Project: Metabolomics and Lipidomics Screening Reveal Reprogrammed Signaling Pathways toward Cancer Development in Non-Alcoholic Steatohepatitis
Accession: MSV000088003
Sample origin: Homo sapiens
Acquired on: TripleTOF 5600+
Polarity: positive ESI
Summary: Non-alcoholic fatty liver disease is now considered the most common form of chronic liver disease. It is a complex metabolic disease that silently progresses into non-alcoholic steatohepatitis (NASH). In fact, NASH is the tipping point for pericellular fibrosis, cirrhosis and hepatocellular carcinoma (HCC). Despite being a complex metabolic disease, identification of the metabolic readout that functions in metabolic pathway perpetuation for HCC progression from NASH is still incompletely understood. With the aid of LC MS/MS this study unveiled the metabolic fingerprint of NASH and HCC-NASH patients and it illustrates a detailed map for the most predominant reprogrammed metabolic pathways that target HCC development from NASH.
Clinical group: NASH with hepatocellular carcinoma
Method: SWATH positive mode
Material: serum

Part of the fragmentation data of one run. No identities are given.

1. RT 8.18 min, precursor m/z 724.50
{"mzs": [445.2507, 574.2891, 645.3367, 697.4288, 697.9301, 698.4263, 699.4412, 700.4378, 705.4277, 705.9270, 706.4240, 708.4156, 709.4164, 713.4260, 716.4120, 716.9141, 721.4253, 722.4268],
 "intensities": [36, 42, 97, 98, 76, 56, 74, 60, 99, 70, 50, 44, 39, 36, 54, 37, 100, 65]}

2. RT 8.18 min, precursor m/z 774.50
{"mzs": [751.9551, 752.3113, 752.4532, 752.8127, 752.9658, 753.3150, 753.4656, 753.9644, 754.4559, 759.4354, 759.8450, 760.3540, 760.9654, 761.4625, 761.9600, 764.4489, 771.9457, 772.4447],
 "intensities": [33, 66, 42, 48, 100, 37, 98, 59, 51, 31, 31, 37, 78, 73, 37, 30, 31, 36]}

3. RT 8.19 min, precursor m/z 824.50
{"mzs": [645.3296, 803.4772, 807.4798, 807.9932, 808.4964, 808.8320, 809.0092, 809.3336, 809.5032, 809.8364, 810.5058, 816.4919, 816.9942, 817.4939, 818.4829, 819.4171, 819.8265, 820.3244],
 "intensities": [22, 19, 27, 20, 43, 100, 29, 100, 30, 59, 43, 48, 41, 33, 21, 37, 27, 33]}

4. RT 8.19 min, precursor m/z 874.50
{"mzs": [850.4943, 851.4430, 852.4584, 854.4634, 854.9874, 855.4765, 858.4713, 860.4928, 862.4816, 863.0223, 863.4846, 864.0283, 864.5289, 865.0289, 865.5306, 871.5157, 872.0270, 872.5182],
 "intensities": [34, 43, 34, 51, 34, 48, 37, 59, 63, 35, 88, 100, 100, 74, 40, 51, 69, 86]}

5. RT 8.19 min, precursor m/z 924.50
{"mzs": [901.9961, 902.4913, 903.0092, 903.5134, 904.5177, 905.5275, 906.5222, 907.5319, 908.5306, 910.5305, 910.9875, 911.5186, 915.5375, 918.5297, 919.5706, 920.0682, 920.5649, 921.5622],
 "intensities": [71, 84, 81, 76, 58, 66, 53, 53, 70, 69, 59, 49, 46, 51, 73, 62, 87, 100]}

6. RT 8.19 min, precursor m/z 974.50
{"mzs": [919.5698, 952.0565, 953.5574, 954.5327, 957.5375, 958.0409, 958.5397, 959.0477, 959.5544, 960.5488, 961.5513, 965.5525, 967.5177, 969.5352, 970.0557, 971.0748, 971.5747, 972.5500],
 "intensities": [20, 17, 18, 27, 41, 20, 25, 20, 100, 70, 32, 19, 17, 20, 17, 19, 33, 25]}

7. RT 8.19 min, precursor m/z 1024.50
{"mzs": [1000.5538, 1001.5577, 1002.0610, 1002.5652, 1003.5459, 1004.0824, 1004.5511, 1005.0579, 1005.5877, 1006.5699, 1007.0890, 1013.1008, 1013.5671, 1016.5768, 1019.6288, 1020.5214, 1021.5609, 1022.5035],
 "intensities": [40, 83, 65, 45, 45, 60, 92, 53, 79, 73, 45, 42, 65, 70, 52, 100, 61, 42]}

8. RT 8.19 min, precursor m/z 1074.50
{"mzs": [1030.6427, 1051.5693, 1052.6255, 1053.1355, 1054.5898, 1054.6459, 1055.6097, 1056.5957, 1057.6152, 1058.6029, 1059.6283, 1060.6095, 1061.6354, 1068.6044, 1069.1024, 1070.6129, 1071.6272, 1072.6031],
 "intensities": [26, 20, 19, 16, 36, 21, 58, 75, 38, 35, 19, 20, 15, 19, 16, 100, 73, 32]}

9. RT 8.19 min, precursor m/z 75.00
{"mzs": [53.0014, 53.0370, 55.0541, 58.0352, 58.0634, 59.0496, 60.0506, 61.0364, 65.0350, 69.0431, 70.0644, 72.0419, 72.0809],
 "intensities": [7, 6, 8, 4, 4, 100, 15, 19, 5, 23, 13, 6, 5]}

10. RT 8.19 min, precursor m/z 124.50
{"mzs": [55.0521, 58.0636, 59.0479, 59.0714, 65.0369, 70.0639, 72.0791, 73.0625, 79.0519, 91.0515, 104.1034, 108.0813, 113.0813, 114.0800, 118.0857, 119.0875, 121.0287, 122.0950],
 "intensities": [11, 58, 37, 16, 18, 11, 19, 22, 12, 12, 10, 12, 11, 15, 100, 15, 20, 10]}

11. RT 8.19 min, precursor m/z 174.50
{"mzs": [59.0486, 73.0651, 84.9602, 86.0959, 91.0524, 93.0681, 105.0690, 115.0538, 128.0532, 128.1095, 134.0828, 135.0437, 135.1092, 149.0229, 156.0764, 162.1129, 163.0386, 170.1033],
 "intensities": [26, 28, 35, 36, 35, 29, 25, 29, 31, 25, 24, 56, 29, 96, 25, 100, 39, 34]}

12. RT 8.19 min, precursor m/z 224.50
{"mzs": [69.0679, 77.0387, 91.0555, 93.0688, 115.0583, 121.0633, 145.1012, 149.0231, 159.0644, 165.0527, 177.0536, 177.1248, 205.1581, 206.1637, 211.1357, 217.1064, 219.1764, 220.1818],
 "intensities": [16, 12, 20, 20, 11, 12, 17, 85, 27, 20, 24, 14, 100, 17, 15, 17, 20, 25]}

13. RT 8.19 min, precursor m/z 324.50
{"mzs": [89.0580, 133.0832, 155.0686, 177.1131, 195.1222, 201.1105, 219.1230, 227.1186, 273.1204, 274.1140, 294.1626, 301.1358, 302.6755, 305.1544, 307.1688, 314.1392, 315.1337, 317.1260],
 "intensities": [75, 90, 30, 46, 33, 29, 28, 35, 71, 56, 79, 100, 34, 46, 29, 35, 70, 40]}

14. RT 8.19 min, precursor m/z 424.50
{"mzs": [86.0586, 89.0599, 133.0863, 177.1135, 221.0838, 295.1032, 301.1535, 391.2303, 405.1618, 405.7615, 406.2627, 407.1631, 409.1909, 410.1252, 411.2375, 415.2581, 416.2492, 421.1456],
 "intensities": [26, 39, 73, 23, 25, 29, 23, 40, 31, 74, 34, 40, 34, 36, 28, 100, 33, 27]}

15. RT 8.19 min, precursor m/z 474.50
{"mzs": [133.0868, 147.0661, 177.1125, 221.0844, 341.0197, 369.1263, 429.0897, 445.1175, 445.2781, 452.2905, 453.2107, 454.2870, 454.7889, 455.2591, 459.2818, 460.2857, 461.2933, 461.7941],
 "intensities": [35, 19, 21, 16, 50, 16, 36, 43, 19, 18, 24, 37, 16, 26, 100, 48, 56, 24]}

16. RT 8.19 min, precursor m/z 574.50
{"mzs": [133.0846, 177.1113, 543.2993, 544.3036, 545.3022, 547.3292, 555.2417, 560.3254, 561.3293, 562.3358, 564.3573, 565.2815, 565.3511, 565.8486, 566.2893, 566.3503, 571.3483, 572.3585],
 "intensities": [14, 7, 100, 37, 9, 9, 10, 81, 35, 13, 22, 32, 21, 12, 11, 9, 16, 11]}

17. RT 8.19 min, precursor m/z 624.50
{"mzs": [89.0583, 133.0846, 155.0692, 177.1106, 305.1567, 543.3024, 587.3256, 588.3310, 589.3293, 604.3503, 605.3563, 606.3580, 607.3605, 609.3088, 610.3142, 611.3190, 618.3361, 621.3836],
 "intensities": [7, 16, 9, 9, 7, 6, 100, 45, 13, 75, 49, 19, 7, 67, 23, 8, 6, 6]}

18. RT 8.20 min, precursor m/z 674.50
{"mzs": [641.8950, 642.3984, 649.8962, 650.3958, 651.3828, 653.3322, 654.3561, 655.4109, 656.4046, 660.8723, 661.3771, 664.3787, 667.4120, 669.3145, 670.3128, 671.3146, 671.8715, 672.3688],
 "intensities": [41, 39, 26, 44, 22, 22, 27, 35, 27, 25, 30, 23, 27, 100, 44, 26, 23, 27]}

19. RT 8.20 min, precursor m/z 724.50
{"mzs": [574.2943, 645.3358, 697.4305, 697.9344, 698.4301, 699.4396, 700.4491, 701.4330, 705.4285, 705.9346, 706.4233, 708.4164, 709.4261, 713.4281, 716.4109, 716.9227, 721.4261, 722.4347],
 "intensities": [37, 75, 71, 78, 42, 53, 47, 34, 94, 66, 60, 49, 40, 39, 45, 37, 100, 60]}

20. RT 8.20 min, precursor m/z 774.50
{"mzs": [751.4020, 752.3126, 752.4567, 752.8094, 752.9641, 753.3185, 753.4644, 753.9681, 754.4509, 759.8392, 760.3458, 760.9649, 761.4609, 761.9653, 763.2993, 764.4565, 771.9454, 772.4394],
 "intensities": [29, 55, 39, 43, 100, 32, 92, 51, 49, 30, 29, 76, 64, 41, 29, 33, 28, 40]}

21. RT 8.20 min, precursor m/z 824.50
{"mzs": [645.3301, 807.4865, 807.9966, 808.4984, 808.8362, 809.0000, 809.3358, 809.5004, 809.8367, 810.5090, 811.5172, 816.4938, 816.9955, 817.4991, 818.4777, 819.4024, 819.8275, 820.3358],
 "intensities": [20, 27, 17, 57, 100, 40, 86, 35, 44, 45, 22, 47, 45, 28, 19, 27, 26, 32]}

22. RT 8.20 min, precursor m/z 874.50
{"mzs": [854.4651, 855.0084, 855.4824, 855.9844, 857.4756, 860.4829, 861.4828, 862.4978, 863.0217, 863.5152, 864.0275, 864.5240, 865.0305, 865.5197, 871.0176, 871.5368, 872.0305, 872.5349],
 "intensities": [26, 25, 30, 24, 26, 28, 23, 25, 29, 66, 75, 100, 62, 39, 27, 35, 67, 64]}

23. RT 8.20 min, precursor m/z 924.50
{"mzs": [902.0032, 902.5146, 902.9999, 903.5164, 904.5161, 905.5226, 906.5339, 908.5457, 914.5390, 915.5347, 918.5612, 919.0507, 919.5711, 920.0700, 920.5688, 921.0709, 921.5643, 922.5750],
 "intensities": [40, 51, 68, 60, 35, 56, 47, 35, 33, 63, 38, 34, 100, 70, 64, 38, 85, 53]}

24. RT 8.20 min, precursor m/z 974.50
{"mzs": [950.5523, 951.0499, 951.5358, 952.5370, 953.5371, 957.5432, 958.0411, 958.5421, 959.5474, 960.5453, 961.5413, 965.5312, 966.5327, 969.5417, 970.5734, 971.0527, 971.5432, 972.5548],
 "intensities": [19, 20, 19, 23, 21, 30, 18, 47, 100, 61, 33, 17, 23, 25, 18, 17, 24, 21]}

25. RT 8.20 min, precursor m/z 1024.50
{"mzs": [982.0867, 1001.5559, 1002.5719, 1003.0746, 1003.5903, 1004.5721, 1005.0979, 1005.5980, 1008.5576, 1009.5493, 1012.5897, 1013.5815, 1014.5770, 1015.5413, 1018.6398, 1019.6356, 1020.5389, 1022.5615],
 "intensities": [47, 93, 54, 56, 50, 44, 55, 47, 49, 45, 60, 100, 85, 54, 71, 47, 64, 52]}

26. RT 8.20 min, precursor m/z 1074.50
{"mzs": [1053.1212, 1054.6262, 1055.6237, 1056.5762, 1057.0565, 1057.5920, 1058.6106, 1060.6082, 1061.6167, 1062.6334, 1064.6128, 1067.5728, 1068.5958, 1069.6039, 1070.1012, 1070.6176, 1071.6095, 1072.6196],
 "intensities": [9, 52, 30, 58, 10, 47, 22, 13, 11, 13, 14, 12, 18, 14, 13, 100, 44, 30]}

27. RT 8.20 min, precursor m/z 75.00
{"mzs": [51.0205, 53.0022, 56.0455, 58.0629, 59.0491, 60.0455, 61.0303, 69.0432, 70.0653],
 "intensities": [4, 15, 4, 11, 100, 4, 15, 19, 6]}

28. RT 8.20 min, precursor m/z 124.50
{"mzs": [55.0527, 58.0636, 59.0478, 59.0705, 65.0368, 69.0672, 70.0640, 72.0805, 73.0635, 77.0367, 91.0529, 107.0704, 109.0086, 114.0642, 118.0849, 119.0881, 121.0285, 122.0947],
 "intensities": [9, 57, 41, 14, 17, 8, 18, 15, 27, 11, 13, 8, 10, 9, 100, 13, 17, 12]}

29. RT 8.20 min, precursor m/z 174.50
{"mzs": [65.0362, 73.0654, 81.0685, 84.9569, 86.0952, 93.0667, 105.0679, 132.1019, 135.0431, 149.0233, 157.0924, 158.0960, 159.0880, 162.1121, 163.1155, 170.0962, 171.1052, 172.1100],
 "intensities": [23, 26, 28, 23, 36, 39, 39, 26, 59, 86, 28, 32, 23, 100, 31, 41, 30, 28]}

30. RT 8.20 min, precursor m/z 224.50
{"mzs": [111.1157, 112.8963, 117.0616, 129.0673, 149.0231, 159.0656, 165.0551, 177.0540, 205.1580, 206.1597, 209.1566, 210.1234, 211.1436, 214.0912, 217.1088, 219.1729, 220.1819, 222.1162],
 "intensities": [20, 18, 18, 21, 86, 47, 29, 28, 100, 20, 18, 18, 20, 19, 30, 29, 36, 20]}

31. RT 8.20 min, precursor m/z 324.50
{"mzs": [87.0429, 89.0584, 133.0836, 227.1176, 245.1289, 255.1144, 272.1621, 273.1230, 274.1185, 287.1403, 294.1681, 301.1402, 312.1663, 313.1387, 315.1338, 316.1366, 317.1105, 319.1640],
 "intensities": [18, 30, 41, 28, 25, 38, 22, 100, 37, 51, 29, 28, 18, 19, 95, 20, 25, 19]}

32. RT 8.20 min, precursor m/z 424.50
{"mzs": [86.0578, 89.0578, 133.0855, 391.2241, 396.7576, 397.2537, 404.7532, 405.7616, 406.2647, 406.7518, 407.1790, 408.2447, 409.1853, 411.2219, 412.2322, 413.2384, 415.2551, 419.2222],
 "intensities": [28, 38, 65, 44, 55, 28, 31, 92, 49, 28, 34, 46, 49, 43, 32, 42, 100, 31]}

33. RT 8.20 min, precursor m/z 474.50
{"mzs": [133.0864, 221.0859, 341.0214, 429.0930, 430.0930, 445.1211, 445.2777, 446.1181, 447.1174, 452.2873, 453.2081, 454.2910, 454.7906, 455.2619, 459.2824, 460.2878, 461.2939, 461.7967],
 "intensities": [39, 24, 66, 33, 32, 62, 27, 35, 32, 23, 26, 37, 21, 30, 100, 66, 74, 34]}

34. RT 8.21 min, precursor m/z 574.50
{"mzs": [89.0579, 133.0844, 177.1097, 543.3010, 544.3068, 547.3304, 548.3360, 560.3261, 561.3302, 562.3322, 564.3560, 565.3582, 565.8541, 566.3580, 569.3149, 570.3144, 571.3497, 572.3561],
 "intensities": [12, 28, 15, 85, 29, 63, 23, 69, 29, 11, 100, 61, 11, 24, 32, 13, 10, 9]}

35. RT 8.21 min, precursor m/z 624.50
{"mzs": [89.0599, 133.0856, 155.0697, 177.1117, 305.1609, 543.3032, 587.3269, 588.3323, 589.3355, 604.3521, 605.3573, 606.3595, 609.3098, 610.3201, 611.3216, 618.3360, 620.8856, 621.3900],
 "intensities": [8, 18, 9, 11, 7, 7, 100, 54, 15, 81, 52, 20, 60, 19, 7, 6, 8, 7]}

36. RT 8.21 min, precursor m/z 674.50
{"mzs": [641.8956, 642.3976, 649.8909, 650.3960, 652.8859, 653.3845, 654.3655, 655.4067, 656.4125, 660.8804, 661.3766, 664.3859, 666.3833, 667.4125, 669.3112, 670.3170, 671.3151, 672.3813],
 "intensities": [24, 25, 20, 41, 21, 24, 26, 36, 22, 27, 27, 19, 24, 20, 100, 43, 25, 22]}

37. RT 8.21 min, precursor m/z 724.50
{"mzs": [445.2520, 645.3337, 697.4304, 697.9304, 698.4265, 699.4337, 700.4398, 701.4241, 704.4141, 705.4260, 705.9316, 706.4153, 708.4145, 709.4234, 713.4229, 716.4122, 721.4249, 722.4260],
 "intensities": [25, 57, 66, 47, 27, 30, 44, 26, 28, 85, 61, 43, 37, 27, 33, 30, 100, 50]}

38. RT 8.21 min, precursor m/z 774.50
{"mzs": [645.3278, 751.9507, 752.3076, 752.4567, 752.8051, 752.9631, 753.3046, 753.4650, 753.9616, 754.4522, 759.4372, 759.8412, 760.9611, 761.4619, 761.9546, 764.4521, 771.9423, 772.4423],
 "intensities": [27, 28, 56, 35, 29, 100, 25, 99, 65, 54, 28, 25, 90, 73, 44, 34, 33, 33]}

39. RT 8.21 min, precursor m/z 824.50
{"mzs": [803.4423, 807.9854, 808.4943, 808.8339, 808.9981, 809.3323, 809.4971, 809.8321, 810.5013, 811.4977, 816.4929, 816.9969, 817.4937, 818.4818, 819.3940, 819.4769, 819.8229, 820.4490],
 "intensities": [23, 22, 81, 100, 56, 86, 36, 49, 59, 33, 69, 44, 38, 26, 27, 26, 24, 31]}

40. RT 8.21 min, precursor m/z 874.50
{"mzs": [854.4608, 855.4880, 856.4861, 858.4807, 859.5223, 860.4831, 861.4800, 862.4857, 863.0187, 863.5109, 864.0306, 864.5341, 865.0312, 865.5083, 871.0234, 871.5219, 872.0250, 872.5325],
 "intensities": [26, 34, 26, 22, 25, 36, 26, 33, 33, 62, 81, 100, 40, 36, 25, 37, 67, 80]}

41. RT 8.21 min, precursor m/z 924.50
{"mzs": [901.9960, 902.5056, 903.0009, 903.5074, 905.0219, 905.5358, 907.5549, 909.9927, 910.4846, 911.0076, 915.5295, 917.5276, 918.5547, 919.5735, 920.0621, 920.5607, 921.5740, 922.5757],
 "intensities": [73, 86, 65, 77, 41, 47, 44, 50, 45, 40, 54, 42, 48, 93, 82, 80, 100, 55]}

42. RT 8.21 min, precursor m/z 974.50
{"mzs": [951.0450, 951.5302, 952.5507, 953.5493, 956.5244, 957.5490, 958.0511, 958.5455, 959.5491, 960.5441, 961.5460, 963.5791, 965.5574, 966.0426, 966.5356, 969.5668, 971.5712, 972.5703],
 "intensities": [21, 22, 22, 21, 21, 33, 21, 40, 100, 71, 24, 20, 24, 19, 38, 24, 23, 30]}

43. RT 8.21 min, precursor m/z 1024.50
{"mzs": [1001.5602, 1005.5424, 1007.5728, 1012.5661, 1013.0540, 1013.5705, 1014.0743, 1014.5665, 1015.0576, 1015.5449, 1016.5697, 1018.6108, 1019.6098, 1020.5507, 1021.0743, 1021.5410, 1022.0570, 1022.5497],
 "intensities": [100, 57, 47, 59, 45, 53, 49, 67, 45, 44, 64, 83, 55, 51, 43, 42, 64, 56]}

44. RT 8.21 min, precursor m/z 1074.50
{"mzs": [1052.5771, 1054.6237, 1055.1108, 1055.6221, 1056.5956, 1057.0920, 1057.6007, 1058.5985, 1061.5867, 1062.6315, 1063.1414, 1065.6141, 1068.6049, 1069.1287, 1069.5881, 1070.6127, 1071.5996, 1072.6097],
 "intensities": [24, 54, 17, 67, 98, 17, 44, 35, 23, 20, 25, 19, 29, 17, 18, 100, 60, 48]}

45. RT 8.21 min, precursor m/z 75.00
{"mzs": [53.0030, 53.0380, 55.0547, 57.0368, 58.0331, 59.0505, 60.0468, 60.0801, 61.0389, 65.0421, 69.0436, 70.0656, 72.0798],
 "intensities": [13, 7, 6, 4, 11, 100, 10, 17, 30, 6, 38, 10, 6]}

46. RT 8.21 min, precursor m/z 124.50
{"mzs": [55.0535, 58.0643, 59.0491, 59.0717, 65.0379, 70.0653, 72.0798, 73.0647, 77.0370, 79.0529, 84.0424, 89.0593, 91.0521, 106.0633, 118.0870, 119.0893, 121.0299, 122.0981],
 "intensities": [9, 47, 32, 21, 23, 16, 14, 24, 12, 10, 11, 10, 15, 9, 100, 9, 17, 9]}

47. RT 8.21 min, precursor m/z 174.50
{"mzs": [59.0497, 73.0665, 79.0545, 84.9607, 86.0967, 93.0688, 107.0847, 116.0655, 132.1030, 135.0443, 135.1054, 149.0245, 155.0983, 156.0857, 158.0929, 162.1132, 163.0406, 163.1190],
 "intensities": [24, 29, 22, 24, 36, 25, 25, 23, 24, 39, 31, 69, 26, 29, 32, 100, 47, 24]}

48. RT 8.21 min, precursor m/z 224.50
{"mzs": [91.0539, 119.0866, 121.0277, 133.1028, 145.1036, 149.0240, 155.0664, 159.0659, 165.0596, 173.0872, 177.0576, 177.1287, 205.1597, 207.0367, 209.1235, 217.1089, 219.1759, 220.1831],
 "intensities": [24, 22, 17, 18, 25, 100, 20, 36, 33, 23, 21, 26, 89, 21, 22, 17, 40, 36]}

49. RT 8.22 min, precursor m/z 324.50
{"mzs": [89.0592, 133.0867, 173.0792, 177.1127, 227.1196, 228.1077, 255.1148, 256.1185, 273.1278, 274.1148, 287.1412, 288.1347, 294.1686, 301.1394, 305.1590, 314.1686, 315.1376, 316.1345],
 "intensities": [20, 23, 9, 11, 27, 13, 27, 11, 100, 38, 16, 15, 20, 16, 18, 9, 77, 11]}

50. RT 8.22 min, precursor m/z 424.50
{"mzs": [86.0610, 89.0601, 131.0721, 133.0868, 177.1150, 391.2294, 396.7556, 397.2552, 405.1692, 405.7599, 406.2635, 409.1868, 410.1257, 410.2063, 412.2302, 413.2377, 415.2552, 416.2514],
 "intensities": [27, 45, 23, 61, 23, 48, 32, 26, 21, 100, 42, 37, 22, 26, 25, 44, 80, 24]}

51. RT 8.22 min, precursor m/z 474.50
{"mzs": [133.0856, 147.0655, 177.1121, 341.0182, 342.0221, 429.0870, 445.1233, 445.2806, 452.2836, 453.2083, 454.2892, 454.7890, 455.2464, 459.2828, 460.2913, 461.2923, 461.7974, 472.2886],
 "intensities": [36, 21, 23, 61, 22, 41, 55, 20, 30, 36, 33, 21, 22, 100, 38, 63, 48, 24]}

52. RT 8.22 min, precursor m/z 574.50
{"mzs": [89.0593, 133.0858, 177.1120, 221.1378, 543.3008, 544.3058, 547.3312, 548.3373, 549.3382, 560.3256, 561.3304, 564.3560, 565.3586, 565.8558, 566.3600, 569.3161, 570.3229, 571.3345],
 "intensities": [15, 45, 32, 11, 46, 16, 100, 48, 12, 37, 15, 91, 68, 10, 28, 69, 21, 13]}

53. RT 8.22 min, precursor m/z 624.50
{"mzs": [89.0604, 133.0867, 155.0712, 177.1137, 587.3303, 588.3361, 589.3369, 602.3722, 604.3556, 605.3627, 606.3620, 607.3682, 609.3126, 610.3201, 611.3268, 618.3461, 620.8914, 621.3902],
 "intensities": [7, 17, 8, 9, 100, 45, 14, 6, 78, 49, 18, 6, 51, 19, 8, 6, 8, 8]}

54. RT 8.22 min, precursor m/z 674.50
{"mzs": [641.8920, 642.3983, 649.8938, 650.3961, 650.7371, 650.8923, 651.3893, 653.3757, 654.3749, 655.4071, 656.4048, 660.8784, 661.3779, 664.3755, 668.3852, 669.3138, 670.3145, 672.3781],
 "intensities": [52, 34, 30, 62, 26, 30, 25, 54, 29, 60, 44, 32, 31, 36, 29, 100, 46, 33]}

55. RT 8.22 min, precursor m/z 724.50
{"mzs": [445.2502, 574.2928, 645.3315, 697.4315, 697.9332, 698.4302, 699.4368, 700.4453, 701.4302, 705.4305, 705.9358, 706.4260, 708.4130, 709.4208, 712.4345, 716.4112, 721.4286, 722.4317],
 "intensities": [29, 29, 58, 63, 59, 39, 42, 48, 29, 77, 65, 45, 36, 35, 35, 46, 100, 51]}

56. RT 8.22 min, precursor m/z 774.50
{"mzs": [645.3239, 751.9473, 752.3143, 752.4457, 752.8126, 752.9634, 753.4657, 753.9649, 754.4580, 760.4586, 760.9587, 761.4601, 761.9568, 762.4546, 764.4543, 766.4615, 771.9474, 772.4388],
 "intensities": [29, 33, 53, 39, 30, 99, 100, 54, 43, 24, 63, 70, 38, 29, 36, 25, 33, 34]}

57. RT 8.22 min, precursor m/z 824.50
{"mzs": [803.4614, 807.4886, 808.5018, 808.8391, 809.0045, 809.3403, 809.5056, 809.8390, 810.5140, 811.5054, 815.4874, 816.4996, 817.0011, 817.4972, 819.3972, 819.8228, 820.3502, 822.4352],
 "intensities": [24, 30, 91, 100, 61, 89, 55, 47, 60, 37, 28, 66, 54, 42, 34, 24, 26, 29]}

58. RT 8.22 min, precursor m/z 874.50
{"mzs": [850.5035, 854.4648, 854.9651, 855.4666, 858.4933, 859.5191, 860.4772, 862.4864, 863.0241, 863.5134, 864.0364, 864.5367, 865.0334, 865.5324, 871.0236, 871.5384, 872.0339, 872.5364],
 "intensities": [25, 43, 37, 43, 28, 25, 37, 47, 36, 47, 91, 100, 58, 45, 29, 41, 76, 84]}

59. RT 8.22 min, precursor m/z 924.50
{"mzs": [901.5069, 902.0112, 902.5098, 903.0000, 903.5095, 904.0112, 904.5277, 905.5184, 906.5295, 907.5601, 910.0041, 910.5262, 911.0018, 919.5745, 920.0856, 920.5671, 921.5761, 922.5685],
 "intensities": [45, 65, 100, 96, 64, 50, 38, 44, 58, 42, 41, 52, 38, 95, 61, 76, 51, 38]}

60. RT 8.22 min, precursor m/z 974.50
{"mzs": [950.5483, 951.5522, 952.0263, 953.5278, 954.5272, 957.5299, 958.0367, 958.5407, 959.0356, 959.5472, 960.5436, 961.5438, 965.5390, 966.0320, 967.0446, 969.5352, 971.5629, 972.5635],
 "intensities": [18, 24, 17, 26, 26, 45, 22, 45, 30, 100, 45, 28, 25, 16, 18, 21, 22, 26]}

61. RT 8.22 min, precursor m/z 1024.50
{"mzs": [975.1118, 976.0920, 991.0910, 994.6042, 1001.5711, 1005.5789, 1006.0767, 1007.0803, 1008.0540, 1013.5645, 1014.0667, 1014.5751, 1015.5912, 1017.5586, 1019.6011, 1021.0664, 1021.5606, 1022.5928],
 "intensities": [70, 65, 62, 61, 100, 84, 67, 60, 60, 90, 69, 93, 63, 81, 54, 51, 70, 59]}

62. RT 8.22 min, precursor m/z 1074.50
{"mzs": [1052.5819, 1053.5916, 1054.6201, 1055.6201, 1056.5970, 1057.5892, 1058.5916, 1059.5896, 1060.6221, 1061.1030, 1066.1096, 1068.6050, 1069.1130, 1069.6162, 1070.1140, 1070.6143, 1071.6128, 1072.5995],
 "intensities": [17, 17, 78, 37, 76, 42, 36, 18, 16, 20, 21, 31, 20, 24, 16, 100, 68, 26]}

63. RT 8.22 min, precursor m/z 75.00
{"mzs": [53.0018, 53.0387, 55.0566, 56.0514, 58.0258, 59.0506, 60.0463, 60.0799, 61.0397, 65.0407, 69.0452, 70.0637, 72.0816],
 "intensities": [9, 10, 5, 5, 5, 100, 16, 5, 13, 5, 20, 4, 10]}

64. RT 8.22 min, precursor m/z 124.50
{"mzs": [55.0552, 58.0655, 59.0499, 59.0738, 65.0393, 70.0658, 72.0793, 73.0651, 77.0393, 84.0442, 91.0556, 93.0613, 107.0760, 109.0851, 114.0930, 118.0878, 121.0299, 122.1004],
 "intensities": [15, 75, 37, 28, 32, 17, 12, 28, 16, 14, 15, 22, 10, 11, 16, 100, 22, 10]}

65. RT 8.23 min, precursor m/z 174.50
{"mzs": [55.0551, 77.0387, 107.0837, 115.0560, 117.0662, 118.0829, 121.1019, 135.0429, 135.1035, 141.9594, 149.0249, 151.1140, 152.1433, 157.0887, 158.0949, 162.1146, 163.0404, 171.0898],
 "intensities": [30, 29, 39, 31, 26, 30, 26, 64, 37, 30, 88, 31, 29, 34, 32, 100, 47, 29]}

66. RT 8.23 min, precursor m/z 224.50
{"mzs": [69.0694, 77.0386, 91.0535, 93.0704, 129.0710, 133.0978, 140.9980, 149.0238, 159.0655, 165.0560, 177.1263, 203.1490, 205.1598, 206.1581, 207.1740, 217.1035, 219.1762, 220.1843],
 "intensities": [17, 18, 21, 25, 21, 16, 17, 81, 26, 21, 19, 15, 100, 20, 16, 15, 25, 29]}

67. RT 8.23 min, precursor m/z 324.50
{"mzs": [89.0598, 133.0866, 219.1257, 227.1204, 228.1089, 245.1298, 255.1139, 273.1259, 274.1154, 287.1411, 294.1703, 301.1394, 305.1552, 311.2098, 314.1369, 315.1370, 316.1384, 317.1193],
 "intensities": [17, 23, 11, 30, 14, 12, 25, 100, 38, 27, 23, 26, 12, 13, 12, 97, 19, 21]}

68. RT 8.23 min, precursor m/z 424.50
{"mzs": [86.0596, 89.0589, 133.0848, 195.1167, 295.1031, 391.2266, 396.7531, 397.2590, 405.7559, 406.2607, 409.1853, 411.2238, 411.7199, 412.2155, 413.2403, 415.2503, 416.2519, 420.1899],
 "intensities": [27, 48, 65, 33, 30, 32, 50, 29, 100, 51, 32, 29, 37, 34, 30, 84, 32, 31]}

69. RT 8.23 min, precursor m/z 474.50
{"mzs": [133.0849, 221.0852, 341.0173, 342.0156, 369.1210, 429.0863, 430.0892, 445.1208, 446.1214, 452.2857, 453.2095, 454.2873, 455.2462, 459.2815, 460.2811, 461.2941, 461.8002, 472.2820],
 "intensities": [45, 24, 64, 22, 23, 35, 24, 66, 27, 34, 31, 34, 40, 100, 67, 67, 43, 20]}

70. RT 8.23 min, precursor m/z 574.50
{"mzs": [89.0602, 133.0868, 177.1133, 221.1410, 265.1679, 503.3104, 543.3060, 547.3345, 548.3397, 549.3420, 560.3321, 561.3358, 564.3608, 565.3646, 566.3663, 569.3182, 570.3264, 571.3397],
 "intensities": [16, 51, 40, 16, 10, 11, 31, 100, 59, 16, 27, 11, 83, 68, 33, 81, 23, 9]}

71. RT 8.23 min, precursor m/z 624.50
{"mzs": [89.0587, 133.0856, 155.0708, 177.1121, 305.1611, 587.3283, 588.3329, 589.3386, 602.3665, 604.3538, 605.3597, 606.3622, 607.3649, 609.3104, 610.3209, 618.3486, 620.8910, 621.3907],
 "intensities": [7, 17, 8, 8, 6, 100, 44, 12, 6, 77, 50, 20, 6, 43, 15, 6, 9, 8]}

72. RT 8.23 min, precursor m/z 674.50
{"mzs": [641.8961, 642.3973, 642.8915, 649.8925, 650.4012, 650.8916, 652.3771, 653.3566, 655.4069, 656.3985, 661.3899, 663.3975, 664.3936, 666.3816, 668.3929, 669.3117, 670.3195, 671.8729],
 "intensities": [50, 44, 25, 25, 46, 26, 20, 46, 35, 30, 24, 23, 22, 31, 22, 100, 33, 20]}

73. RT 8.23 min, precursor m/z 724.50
{"mzs": [445.2533, 574.2925, 645.3290, 697.4274, 697.9304, 698.4205, 699.4410, 700.4344, 701.4318, 705.4241, 705.9276, 706.4224, 708.4140, 713.4198, 716.4034, 716.9088, 721.4241, 722.4207],
 "intensities": [26, 26, 57, 70, 40, 30, 34, 48, 26, 74, 66, 41, 33, 31, 38, 30, 100, 66]}

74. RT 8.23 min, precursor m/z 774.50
{"mzs": [751.4377, 751.9572, 752.3138, 752.4503, 752.8083, 752.9644, 753.4656, 753.9698, 754.4548, 759.4415, 760.9672, 761.4683, 761.9625, 763.9514, 766.4525, 768.4455, 771.9438, 772.4465],
 "intensities": [29, 31, 43, 43, 43, 100, 98, 55, 48, 35, 74, 82, 37, 26, 27, 26, 36, 35]}
